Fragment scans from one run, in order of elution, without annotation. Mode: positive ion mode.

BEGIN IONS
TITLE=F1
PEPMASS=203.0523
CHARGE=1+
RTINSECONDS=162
100.108 30
116.134 32
118.128 23
129.120 20
133.150 18
143.068 34
145.140 10
146.012 15
147.112 14
150.126 14
156.972 18
158.098 44
159.125 14
160.207 18
167.154 13
172.154 28
175.076 46
185.031 100
END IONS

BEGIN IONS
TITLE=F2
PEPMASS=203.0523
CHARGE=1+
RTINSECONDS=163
88.123 14
102.101 8
116.078 28
118.087 19
128.124 12
129.165 15
131.107 11
133.107 25
143.052 34
147.119 17
157.076 34
158.206 28
159.143 20
160.139 22
161.071 11
172.081 22
175.075 32
185.101 100
END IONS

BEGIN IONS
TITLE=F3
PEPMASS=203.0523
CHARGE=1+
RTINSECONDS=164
72.083 8
88.119 11
100.091 59
107.123 7
116.141 28
118.092 14
130.153 8
143.093 50
147.142 12
157.004 10
158.191 36
159.079 10
160.154 14
161.142 18
172.202 39
185.142 100
186.186 11
188.075 11
END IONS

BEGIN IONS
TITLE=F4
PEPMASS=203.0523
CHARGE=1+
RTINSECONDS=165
100.136 36
115.130 14
116.132 30
118.126 34
125.154 17
126.158 20
133.104 35
143.045 60
147.157 14
157.020 22
158.163 43
159.099 28
160.132 17
161.146 16
172.203 36
175.138 39
185.204 100
186.160 25
END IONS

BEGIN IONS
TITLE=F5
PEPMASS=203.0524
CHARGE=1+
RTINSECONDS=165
88.123 16
116.144 25
125.108 16
129.151 20
131.166 11
133.069 21
143.059 39
147.158 13
157.192 18
158.168 20
159.080 12
159.955 19
161.089 17
171.088 10
172.141 29
175.051 33
185.040 100
186.055 9
END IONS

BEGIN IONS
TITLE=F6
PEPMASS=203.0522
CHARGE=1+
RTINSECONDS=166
116.116 21
118.132 26
125.133 16
128.149 8
131.133 12
133.137 22
143.162 33
147.145 17
150.075 17
157.176 16
158.141 33
159.119 11
160.140 13
161.047 9
171.097 9
172.167 30
175.151 25
185.162 100
END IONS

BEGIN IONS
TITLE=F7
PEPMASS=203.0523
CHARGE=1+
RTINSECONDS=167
80.964 7
88.115 11
100.081 58
116.094 42
118.075 24
126.157 21
131.083 8
133.158 20
143.024 30
150.092 9
157.138 23
159.143 13
161.152 10
171.163 10
172.177 31
175.140 33
185.117 100
186.187 8
END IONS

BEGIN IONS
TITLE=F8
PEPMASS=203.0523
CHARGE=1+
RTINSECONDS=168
100.088 62
116.141 20
117.987 17
119.148 12
121.043 14
125.101 31
126.075 24
131.095 11
142.984 42
145.076 8
150.121 13
157.038 21
158.027 13
159.122 20
172.155 19
175.073 24
185.032 100
186.106 21
END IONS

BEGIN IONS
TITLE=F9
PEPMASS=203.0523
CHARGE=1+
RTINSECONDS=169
100.077 53
113.093 8
116.089 18
118.111 16
125.123 19
126.144 24
133.127 17
143.015 23
157.142 21
158.110 15
159.145 20
160.159 8
161.166 13
171.147 7
172.190 19
175.127 22
185.077 100
186.079 14
END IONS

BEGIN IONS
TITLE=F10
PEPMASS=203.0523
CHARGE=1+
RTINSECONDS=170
100.085 68
113.129 11
125.094 24
126.157 23
129.142 7
130.151 7
143.058 29
147.185 9
150.044 10
157.124 12
158.110 25
159.124 14
160.171 11
161.146 7
172.068 24
175.050 23
185.101 100
186.164 13
END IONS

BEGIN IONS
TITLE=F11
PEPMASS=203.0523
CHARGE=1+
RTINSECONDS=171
100.094 37
116.057 13
118.159 15
125.121 28
126.132 19
129.086 12
143.126 26
147.189 8
150.139 12
157.130 27
158.142 19
160.147 8
161.189 7
172.156 16
175.159 18
185.153 100
186.176 10
188.087 6
END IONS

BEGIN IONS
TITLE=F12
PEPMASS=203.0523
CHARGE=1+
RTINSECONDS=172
100.084 52
116.097 16
119.064 11
125.134 33
126.151 34
129.172 11
133.175 10
143.112 26
147.185 10
150.097 8
157.170 16
158.070 21
159.172 13
161.110 12
172.201 17
175.120 16
185.065 100
186.184 10
END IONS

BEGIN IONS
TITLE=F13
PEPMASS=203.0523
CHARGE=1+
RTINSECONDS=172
116.146 16
118.105 14
125.112 31
126.149 26
130.081 5
131.092 8
133.160 18
135.034 8
143.086 45
150.073 9
157.085 24
158.190 16
159.180 8
161.176 15
172.115 19
174.998 26
185.077 100
186.208 14
END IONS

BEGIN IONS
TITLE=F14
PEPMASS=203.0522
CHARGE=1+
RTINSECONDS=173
100.093 68
116.098 21
118.125 14
125.145 24
126.143 16
129.084 12
133.171 15
143.026 42
156.944 22
158.089 20
159.063 20
160.137 6
161.138 15
172.031 17
175.111 27
185.086 100
186.063 18
188.119 7
END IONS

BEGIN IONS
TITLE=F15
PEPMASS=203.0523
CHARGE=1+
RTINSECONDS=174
100.104 53
116.151 25
118.126 15
126.134 25
129.066 10
131.140 10
133.136 15
143.138 38
149.921 20
157.053 47
158.171 24
159.126 22
160.120 14
170.998 20
172.115 26
175.115 43
185.048 100
186.184 18
END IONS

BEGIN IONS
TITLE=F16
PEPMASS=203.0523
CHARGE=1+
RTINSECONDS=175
111.108 4
113.057 8
114.066 5
118.059 21
121.165 4
130.156 4
131.101 9
143.104 32
144.172 3
147.189 20
149.996 6
157.003 38
159.074 14
171.182 5
172.167 20
173.116 4
175.135 31
185.204 100
END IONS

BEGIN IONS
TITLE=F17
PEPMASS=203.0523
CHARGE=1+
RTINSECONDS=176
118.136 13
125.149 17
129.044 16
130.005 9
133.156 14
143.126 44
147.107 13
150.056 17
157.097 25
158.113 28
159.164 19
160.130 10
161.132 18
171.064 14
172.112 15
175.078 46
185.099 100
186.139 17
END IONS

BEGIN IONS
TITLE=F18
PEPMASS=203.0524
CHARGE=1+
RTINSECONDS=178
88.116 13
100.136 54
113.132 13
118.055 13
119.002 15
125.108 27
126.140 17
129.150 25
131.171 11
143.097 37
150.149 15
157.011 62
159.121 26
161.177 27
171.070 12
172.142 19
175.071 48
185.085 100
END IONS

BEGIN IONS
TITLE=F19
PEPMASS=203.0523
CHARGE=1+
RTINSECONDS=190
113.078 8
116.056 30
118.095 12
129.147 10
131.137 14
135.049 12
143.101 26
147.193 18
150.020 10
157.012 32
158.158 17
159.021 30
160.094 8
171.024 18
172.132 14
175.066 51
185.051 100
186.112 13
END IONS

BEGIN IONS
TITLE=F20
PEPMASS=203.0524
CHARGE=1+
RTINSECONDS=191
121.112 16
129.125 11
131.105 17
133.130 15
143.137 23
147.087 23
150.009 19
157.090 39
158.186 15
159.061 28
160.087 17
161.110 25
171.186 23
172.124 13
175.106 45
183.145 11
185.028 100
186.183 16
END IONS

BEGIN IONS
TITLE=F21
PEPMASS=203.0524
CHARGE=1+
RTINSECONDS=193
100.087 16
111.121 9
118.161 14
129.144 15
131.115 9
133.058 19
143.178 25
147.087 12
150.004 13
157.078 45
159.011 24
160.109 17
161.117 12
167.190 8
171.089 9
172.128 12
175.126 35
185.088 100
END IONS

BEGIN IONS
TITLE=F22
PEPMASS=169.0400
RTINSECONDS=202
109.045 5
111.137 2
123.140 7
125.082 4
126.057 8
127.015 16
133.109 2
137.099 4
141.057 100
142.028 3
151.036 24
151.982 47
END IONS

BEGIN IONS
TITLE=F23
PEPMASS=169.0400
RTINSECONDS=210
123.103 4
125.114 3
126.013 9
127.051 8
136.940 3
141.037 100
142.009 2
151.031 13
151.974 35
END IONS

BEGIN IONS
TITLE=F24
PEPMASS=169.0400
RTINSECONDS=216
109.139 3
123.160 4
125.111 5
126.083 9
127.061 11
137.101 4
141.082 100
142.097 3
151.090 16
152.003 36
END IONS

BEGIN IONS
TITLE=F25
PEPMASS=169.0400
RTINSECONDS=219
99.100 2
109.064 6
111.135 4
123.119 10
125.087 8
126.109 7
127.040 25
133.161 3
136.997 9
139.171 2
141.012 100
142.076 3
150.066 2
151.054 32
152.035 40
END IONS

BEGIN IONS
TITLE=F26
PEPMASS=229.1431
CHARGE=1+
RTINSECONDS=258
83.112 4
111.099 7
129.103 37
141.084 4
142.111 12
147.093 41
183.115 3
193.117 12
197.141 2
211.142 100
END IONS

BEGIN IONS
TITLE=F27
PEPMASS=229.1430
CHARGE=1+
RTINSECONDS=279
83.111 4
88.107 3
111.138 7
129.100 35
141.096 5
142.147 7
147.057 41
183.029 2
193.109 11
197.107 2
211.108 100
END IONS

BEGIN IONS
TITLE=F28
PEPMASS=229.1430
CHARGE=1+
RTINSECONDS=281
101.119 3
111.150 7
129.103 38
142.126 9
147.075 45
183.061 2
193.118 15
211.141 100
END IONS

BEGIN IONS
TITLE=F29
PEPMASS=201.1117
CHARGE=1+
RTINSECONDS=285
101.103 4
111.091 29
129.057 96
147.074 7
153.063 3
155.084 3
157.030 2
165.083 2
169.012 7
183.104 100
END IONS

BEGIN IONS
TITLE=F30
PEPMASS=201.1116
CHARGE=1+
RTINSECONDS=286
101.103 4
111.089 30
129.054 99
147.040 7
155.012 3
157.030 3
169.013 5
173.019 2
183.113 100
END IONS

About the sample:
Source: Homo sapiens
Mass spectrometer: LTQ Orbitrap Velos (Thermo Scientific)
Run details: material: maternal plasma
Project: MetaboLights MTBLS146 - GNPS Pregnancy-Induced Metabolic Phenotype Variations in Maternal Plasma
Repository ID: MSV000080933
